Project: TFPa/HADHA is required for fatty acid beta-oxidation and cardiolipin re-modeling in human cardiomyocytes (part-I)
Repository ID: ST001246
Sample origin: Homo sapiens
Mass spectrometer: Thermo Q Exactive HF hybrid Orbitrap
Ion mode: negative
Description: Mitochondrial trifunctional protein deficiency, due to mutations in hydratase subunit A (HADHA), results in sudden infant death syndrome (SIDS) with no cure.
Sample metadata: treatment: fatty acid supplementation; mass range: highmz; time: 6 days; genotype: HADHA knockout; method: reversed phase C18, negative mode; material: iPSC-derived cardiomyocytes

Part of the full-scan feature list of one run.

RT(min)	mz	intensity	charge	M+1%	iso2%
4.57	1573.021	4.2e4	-	-	-
4.57	1630.056	1.8e4	1	86	-
4.57	1551.046	7.3e4	-	-	-
4.57	1227.758	6.4e4	1	71	-
4.57	1583.046	4.8e4	-	-	-
4.57	1287.781	3.2e4	1	70	28
4.57	1644.019	1.7e4	1	99	-
4.57	1654.057	1.6e4	1	87	75
4.58	1633.072	2.0e4	-	-	-
4.58	1605.031	1.8e4	-	-	-
4.59	1563.083	6.2e4	-	-	-
4.59	1611.130	4.7e4	1	92	56
4.59	1558.105	4.6e4	1	106	75
4.59	1529.133	1.2e5	1	101	50
4.59	1538.094	5.4e4	-	-	-
4.59	1467.078	5.3e4	-	-	-
4.59	1486.610	3.1e4	1	70	-
4.59	1277.812	3.0e4	1	72	-
4.59	1626.150	2.2e4	-	-	-
4.59	1485.066	1.8e4	-	-	-
4.59	1439.061	7.1e4	-	-	-
4.59	1398.041	2.3e4	1	73	-
4.59	1596.132	2.3e4	1	93	-
4.60	1463.081	8.5e4	-	-	-
4.60	1386.936	2.1e4	-	-	-
4.60	1499.619	2.0e4	2	160	-
4.60	1554.134	2.0e4	1	93	-
4.60	1889.388	1.8e4	-	-	-
4.60	1320.042	8.2e4	-	-	-
4.60	1404.128	6.8e4	1	81	41
4.60	1600.136	5.8e4	1	71	-
4.60	1564.118	5.1e4	1	98	-
4.60	1523.115	4.9e4	1	102	80
4.60	1614.141	4.8e4	1	92	-
4.60	1839.399	4.7e4	1	99	55
4.60	1486.130	4.4e4	1	113	73
4.60	1497.121	4.4e4	1	95	-
4.60	1865.402	3.7e4	-	-	-
4.60	1550.138	3.3e4	1	54	-
4.60	1501.116	2.8e4	1	106	-
4.60	1846.402	2.7e4	1	75	-
4.60	1374.033	2.6e4	1	62	41
4.60	1862.900	2.6e4	2	133	-
4.60	1574.123	2.3e4	1	72	-
4.60	1470.121	2.2e4	2	110	-
4.60	1847.903	2.2e4	-	-	-
4.60	1868.403	2.1e4	2	119	-
4.60	1860.401	2.0e4	-	-	-
4.60	1874.399	1.9e4	-	-	-
4.60	1894.897	1.7e4	-	-	-
4.61	1494.106	5.2e4	-	-	-
4.61	1839.903	4.8e4	1	84	-
4.61	1535.145	4.5e4	-	-	-
4.61	1511.143	4.3e4	1	107	-
4.61	1415.061	2.6e4	1	98	45
4.61	1821.407	2.5e4	2	118	-
4.61	1628.153	2.3e4	-	-	-
4.61	1579.142	2.3e4	-	-	-
4.61	1874.892	2.0e4	1	101	-
4.61	1811.901	8.1e4	-	-	-
4.61	1549.154	5.9e4	-	-	-
4.61	1787.417	4.6e4	1	46	-
4.61	1852.403	4.5e4	1	67	45
4.61	1785.400	3.8e4	2	157	-
4.61	1858.913	3.8e4	1	56	44
4.61	1433.605	3.5e4	2	125	-
4.61	1865.903	3.4e4	1	97	-
4.61	1832.398	3.3e4	-	-	-
4.61	1827.403	3.2e4	-	-	-
4.61	1877.404	3.1e4	-	-	-
4.61	1852.900	3.0e4	-	-	-
4.61	1832.899	2.7e4	1	93	-
4.61	1474.611	2.5e4	1	39	-
4.61	1813.905	2.5e4	1	92	-
4.61	1862.401	2.4e4	1	146	-
4.61	1397.049	2.4e4	-	-	-
4.61	1496.106	2.2e4	-	-	-
4.61	1892.906	2.1e4	-	-	-
4.61	1400.047	1.9e4	-	-	-
4.61	1900.406	1.8e4	1	98	-
4.61	1906.903	1.6e4	-	-	-
4.61	1824.403	1.0e5	1	70	-
4.61	1459.617	9.8e4	-	-	-
4.61	1471.619	8.9e4	2	183	-
4.61	1825.895	5.8e4	-	-	-
4.61	1508.180	3.8e4	-	-	-
4.61	1856.919	3.4e4	-	-	-
4.61	1787.919	2.8e4	1	37	-
4.61	1796.900	2.7e4	-	-	-
4.61	1873.911	2.4e4	-	-	-
4.61	1834.396	2.4e4	-	-	-
4.61	1885.412	2.2e4	1	107	-
4.61	1453.618	2.0e4	-	-	-
4.61	1774.402	1.8e4	-	-	-
4.61	1780.415	1.7e4	-	-	-
4.61	1882.903	1.7e4	1	162	-
4.61	1510.184	1.6e4	-	-	-
4.62	1776.890	1.9e4	2	221	-
4.62	1792.891	1.9e4	1	55	-
4.62	1874.411	1.7e4	-	-	-
4.62	1815.428	9.3e4	2	185	-
4.62	1824.898	9.2e4	-	-	-
4.62	1812.400	5.7e4	-	-	-
4.62	1857.424	4.9e4	1	76	62
4.62	1826.397	4.6e4	-	-	-
4.62	1812.901	4.4e4	-	-	-
4.62	1841.909	4.0e4	2	190	-
4.62	1826.901	3.5e4	1	93	-
4.62	1864.903	3.3e4	-	-	-
4.62	1509.186	3.3e4	-	-	-
4.62	1498.613	2.7e4	-	-	-
4.62	1784.886	2.2e4	-	-	-
4.62	1610.126	2.1e4	-	-	-
4.62	1890.412	2.1e4	2	134	-
4.62	1814.399	2.0e4	-	-	-
4.62	1861.904	2.0e4	-	-	-
4.62	1883.413	2.0e4	1	146	-
4.63	1808.424	1.1e5	2	234	-
4.63	1319.038	9.6e4	-	-	-
4.63	1797.897	9.0e4	-	-	-
4.63	1786.415	6.7e4	-	-	-
4.63	1458.614	5.4e4	2	163	-
4.63	1449.102	5.4e4	-	-	-
4.63	1822.403	5.2e4	2	159	-
4.63	1599.134	4.9e4	-	-	-
4.63	1857.921	4.4e4	-	-	-
4.63	1864.401	4.3e4	-	-	-
4.63	1871.916	4.1e4	2	124	-
4.63	1848.406	3.6e4	2	126	-
4.63	1828.405	3.5e4	2	115	-
4.63	1321.044	3.3e4	1	41	-
4.63	1877.904	3.1e4	2	133	-
4.63	1623.140	3.0e4	-	-	-
4.63	1624.202	2.9e4	1	63	-
4.63	1464.366	2.9e4	1	87	-
4.63	1884.909	2.8e4	1	87	-
4.63	1463.931	2.8e4	-	-	-
4.63	1869.905	2.7e4	1	70	-
4.63	1800.900	2.7e4	2	167	-
4.63	1856.412	2.6e4	-	-	-
4.63	1833.400	2.6e4	-	-	-
4.63	1846.898	2.6e4	-	-	-
4.63	1464.646	2.6e4	1	116	74
4.63	1867.901	2.4e4	-	-	-
4.63	1390.112	2.4e4	1	101	38
4.63	1387.938	2.3e4	-	-	-
4.63	1853.899	2.3e4	1	85	-
4.63	1861.402	2.2e4	-	-	-
4.63	1905.411	2.0e4	1	84	89
4.63	1912.420	1.8e4	2	131	-
4.63	1446.112	1.7e4	-	-	-
4.63	1786.918	5.5e4	-	-	-
4.63	1333.054	5.5e4	1	78	35
4.63	1834.907	4.3e4	2	182	-
4.63	1866.402	3.8e4	1	77	-
4.63	1425.607	3.6e4	2	197	-
4.63	1531.090	2.7e4	-	-	-
4.63	1457.141	2.5e4	2	136	-
4.63	1876.402	2.5e4	2	134	-
4.63	1869.405	2.4e4	1	90	-
4.63	1497.149	2.1e4	-	-	-
4.63	1485.606	2.1e4	-	-	-
4.63	1905.901	2.0e4	-	-	-
4.63	1791.387	1.9e4	1	95	-
4.63	1893.395	1.8e4	-	-	-
4.63	1888.411	1.8e4	-	-	-
4.63	1813.402	3.9e4	-	-	-
4.63	1452.616	2.0e4	-	-	-
4.64	1806.902	2.1e4	-	-	-
4.65	1585.116	4.3e4	1	102	-
4.65	1482.155	1.7e4	1	119	75
4.65	1658.121	3.0e4	-	-	-
4.65	1553.126	2.2e4	-	-	-
4.65	1644.119	8.7e4	-	-	-
4.65	1499.115	5.9e4	-	-	-
4.65	1239.759	2.1e4	1	77	-
4.65	1568.136	2.1e4	-	-	-
4.65	1631.119	1.9e4	-	-	-
4.66	1512.072	5.6e4	-	-	-
4.66	1495.080	4.0e4	1	63	-
4.66	1566.119	2.9e4	-	-	-
4.66	1616.147	2.7e4	-	-	-
4.66	1451.618	2.7e4	-	-	-
4.66	1613.108	2.6e4	-	-	-
4.66	1460.119	9.7e4	2	94	-
4.66	1474.111	5.8e4	1	53	-
4.66	1488.134	2.1e4	-	-	-
4.67	1497.102	8.5e4	1	92	-
4.67	1295.821	8.2e4	1	70	29
4.67	1466.074	7.9e4	-	-	-
4.67	1662.108	4.8e4	1	104	86
4.67	1548.065	3.6e4	-	-	-
4.67	1269.806	3.5e4	1	63	-
4.67	1659.120	3.4e4	1	71	-
4.67	1637.108	2.2e4	1	100	-
4.67	1561.091	9.7e4	1	103	-
4.67	1643.111	9.5e4	-	-	-
4.67	1587.087	6.8e4	-	-	-
4.67	1676.102	6.2e4	1	56	-
4.67	1776.137	5.7e4	1	89	66
4.67	1669.134	5.1e4	1	65	-
4.67	1567.141	4.7e4	-	-	-
4.67	1550.085	4.4e4	-	-	-
4.67	1612.101	4.1e4	1	134	-
4.67	1699.094	3.9e4	1	80	-
4.67	1536.074	3.5e4	-	-	-
4.67	1697.067	2.8e4	-	-	-
4.67	1362.081	2.7e4	1	84	37
4.67	1693.136	2.4e4	1	93	-
4.67	1275.799	1.9e4	1	68	50
4.67	1751.122	1.8e4	1	73	-
4.67	1423.068	1.8e4	1	74	54
4.67	1683.115	1.7e4	1	150	-
4.67	1271.785	2.6e4	1	66	-
4.68	1661.115	1.6e4	-	-	-
4.68	1576.081	9.5e4	1	86	-
4.68	1588.098	9.0e4	1	108	-
4.68	1723.098	8.6e4	1	90	105
4.68	1625.080	7.1e4	-	-	-
4.68	1675.097	6.6e4	-	-	-
4.68	1608.084	5.1e4	1	120	-
4.68	1574.047	5.0e4	1	107	-
4.68	1584.086	4.6e4	-	-	-
4.68	1614.085	4.3e4	1	109	-
4.68	1559.079	3.8e4	-	-	-
4.68	1598.061	3.8e4	1	100	-
4.68	1685.125	3.1e4	1	68	40
4.68	1586.096	3.0e4	-	-	-
4.68	1536.090	3.0e4	-	-	-
4.68	1606.079	2.7e4	1	73	-
4.68	1646.044	2.6e4	1	86	-
4.68	1745.078	2.5e4	1	93	102
4.68	1632.075	2.4e4	1	117	-
4.68	1698.074	2.3e4	-	-	-
4.68	1691.147	1.7e4	-	-	-
4.68	1555.060	1.7e4	-	-	-
4.68	1526.059	1.8e4	1	132	-
4.68	1607.071	1.8e4	-	-	-
4.69	1592.083	7.5e4	-	-	-
4.69	1695.050	2.5e4	1	67	-
4.69	1289.771	2.4e4	1	79	33
4.69	1678.115	1.9e4	-	-	-
4.69	1639.117	1.9e4	-	-	-
4.69	1624.068	9.3e4	-	-	-
4.69	1616.087	8.6e4	1	81	-
4.69	1670.045	7.8e4	1	83	-
4.69	1493.056	4.9e4	1	66	-
4.69	1453.102	4.6e4	-	-	-
4.69	1582.099	2.8e4	1	79	-
4.69	1654.104	2.1e4	-	-	-
4.69	1605.077	2.0e4	-	-	-
4.69	1665.049	1.8e4	-	-	-
4.69	1686.018	1.7e4	-	-	-
4.70	1492.057	7.6e4	-	-	-
4.70	1640.095	6.1e4	1	94	-
4.70	1603.110	4.8e4	1	56	-
4.70	1444.040	3.9e4	1	97	-
4.70	1500.061	3.5e4	-	-	-
4.70	1524.062	3.5e4	1	73	71
4.70	1496.053	2.8e4	1	69	84
4.70	1481.077	2.7e4	1	96	-
4.70	1477.073	2.7e4	-	-	-
4.70	1609.063	2.5e4	-	-	-
4.70	1598.104	2.0e4	-	-	-
4.70	1455.107	1.9e4	-	-	-
4.70	1365.044	1.9e4	1	94	-
4.70	1485.008	1.9e4	1	99	81
4.70	1468.041	1.8e4	-	-	-
4.70	1664.043	1.7e4	-	-	-
4.70	1547.113	1.1e5	-	-	-
4.70	1591.078	8.3e4	-	-	-
4.70	1539.088	6.5e4	-	-	-
4.70	1532.093	5.5e4	1	87	-
4.70	1506.076	5.5e4	1	95	-
4.70	1556.107	4.4e4	1	91	-
4.70	1549.087	4.3e4	-	-	-
4.71	1446.033	9.7e4	-	-	-
4.71	1448.033	7.1e4	1	41	36
4.71	1427.031	4.3e4	-	-	-
4.71	1529.111	9.8e4	1	55	-
4.71	1459.075	5.4e4	1	44	-
4.71	1843.346	4.8e4	-	-	-
4.71	1917.851	2.7e4	-	-	-
4.71	1728.186	2.3e4	-	-	-
4.71	1932.343	1.7e4	-	-	-
4.71	1846.355	1.7e4	-	-	-
4.72	1534.110	2.5e4	-	-	-
4.72	1858.361	2.1e4	1	109	76
4.72	1931.851	2.1e4	1	73	-
4.72	1528.106	1.2e5	-	-	-
4.72	1572.121	1.2e5	1	86	-
4.72	1480.118	1.1e5	-	-	-
4.72	1467.117	1.1e5	1	100	50
4.72	1913.296	8.5e4	1	110	70
4.72	1623.052	7.9e4	-	-	-
4.72	1841.866	7.5e4	1	70	36
4.72	1447.036	7.5e4	-	-	-
4.72	1842.353	6.8e4	-	-	-
4.72	1463.587	6.8e4	-	-	-
4.72	1905.350	6.4e4	1	76	-
4.72	1939.313	5.2e4	1	107	64
4.72	1501.108	5.0e4	-	-	-
4.72	1866.374	4.8e4	2	121	-
4.72	1827.871	4.8e4	2	228	-
4.72	1827.373	4.7e4	-	-	-
4.72	1462.586	4.6e4	-	-	-
4.72	1555.119	4.3e4	-	-	-
4.72	1454.098	4.2e4	-	-	-
4.72	1892.357	4.2e4	2	117	-
4.72	1426.028	4.1e4	-	-	-
4.72	1514.609	3.8e4	-	-	-
4.72	1815.351	3.4e4	2	213	-
4.72	1502.093	3.2e4	1	82	-
4.72	1373.914	3.1e4	2	153	-
4.72	1881.872	2.8e4	-	-	-
4.72	1918.850	2.7e4	-	-	-
4.72	1338.928	2.6e4	2	150	-
4.72	1871.370	2.4e4	1	65	62
4.72	1882.367	2.4e4	1	86	58
4.72	1919.355	2.4e4	1	73	-
4.72	1351.932	2.3e4	1	76	-
4.72	1931.352	2.2e4	-	-	-
4.72	1739.203	2.1e4	1	127	80
4.72	1858.858	2.1e4	-	-	-
4.72	1739.699	2.1e4	2	129	-
4.72	1726.682	2.1e4	2	148	-
4.72	1537.543	2.1e4	1	95	-
4.72	1944.852	2.0e4	-	-	-
4.72	1525.621	1.9e4	2	294	-
4.72	1956.855	1.7e4	-	-	-
4.72	1804.824	1.7e4	-	-	-
4.72	1751.705	1.7e4	-	-	-
4.73	1464.571	8.3e4	2	97	-
4.73	1474.610	6.7e4	2	125	-
4.73	1575.135	2.9e4	-	-	-
4.73	1851.877	2.9e4	2	122	-
4.73	1350.951	1.8e4	2	90	-
4.73	1955.356	1.8e4	-	-	-
4.73	1560.112	1.7e4	-	-	-
4.73	1490.588	1.7e4	-	-	-
4.73	1479.117	1.1e5	-	-	-
4.73	1565.064	9.3e4	-	-	-
4.73	1463.088	8.1e4	1	94	99
4.73	1436.060	7.1e4	1	94	47
4.73	1905.848	7.0e4	1	45	26
4.73	1487.121	6.8e4	2	170	-
4.73	1514.035	6.5e4	1	77	-
4.73	1540.555	6.1e4	1	65	-
4.73	1881.372	4.1e4	-	-	-
4.73	1501.604	3.9e4	1	63	36
4.73	1504.083	3.9e4	1	89	-
4.73	1526.616	3.6e4	2	170	-
4.73	1482.101	3.5e4	-	-	-
4.73	1863.880	3.5e4	1	95	100
4.73	1515.597	3.4e4	1	52	39
4.73	1499.604	3.3e4	2	108	-
4.73	1916.351	3.2e4	1	121	97
4.73	1903.861	3.1e4	2	142	-
4.73	1903.366	3.0e4	1	146	-
4.73	1864.379	2.8e4	2	120	-
4.73	1907.358	2.7e4	-	-	-
4.73	1563.600	2.6e4	1	89	-
4.73	1859.852	2.5e4	-	-	-
4.73	1738.701	2.5e4	-	-	-
4.73	1930.854	2.5e4	-	-	-
4.73	1944.351	2.4e4	1	69	56
4.73	1831.854	2.4e4	-	-	-
4.73	1352.434	2.3e4	1	61	-
4.73	1826.875	2.2e4	-	-	-
4.73	1930.360	2.2e4	-	-	-
4.73	1839.382	2.2e4	2	220	-
4.73	1354.001	2.1e4	-	-	-
4.73	1510.614	2.0e4	2	185	-
4.73	1928.354	2.0e4	2	127	-
4.73	1857.861	1.9e4	-	-	-
4.73	1461.603	1.8e4	2	132	-
4.73	1385.935	1.7e4	2	90	-
4.73	1528.611	1.7e4	-	-	-
4.73	1451.842	1.7e4	-	-	-
4.73	1556.028	1.7e4	-	-	-
4.73	1911.840	1.6e4	1	55	97
4.74	1622.048	8.6e4	-	-	-
4.74	1481.122	5.5e4	-	-	-
4.74	1616.065	5.2e4	-	-	-
4.74	1428.047	4.9e4	1	107	54
4.74	1692.037	3.9e4	-	-	-
4.74	1418.023	3.0e4	1	92	52
4.74	1870.867	2.4e4	1	77	-
4.74	1402.044	2.2e4	1	110	-
4.74	1486.618	1.9e4	-	-	-
4.74	1956.361	1.9e4	-	-	-
4.74	1937.352	1.9e4	-	-	-
4.74	1535.110	1.8e4	-	-	-
4.74	1882.864	1.7e4	-	-	-
4.74	1451.062	1.7e4	-	-	-
4.74	1551.085	3.4e4	2	112	-
4.74	1553.578	2.8e4	2	170	-
4.74	1941.859	1.7e4	-	-	-
4.74	1929.858	2.1e4	-	-	-
4.75	1565.112	8.0e4	-	-	-
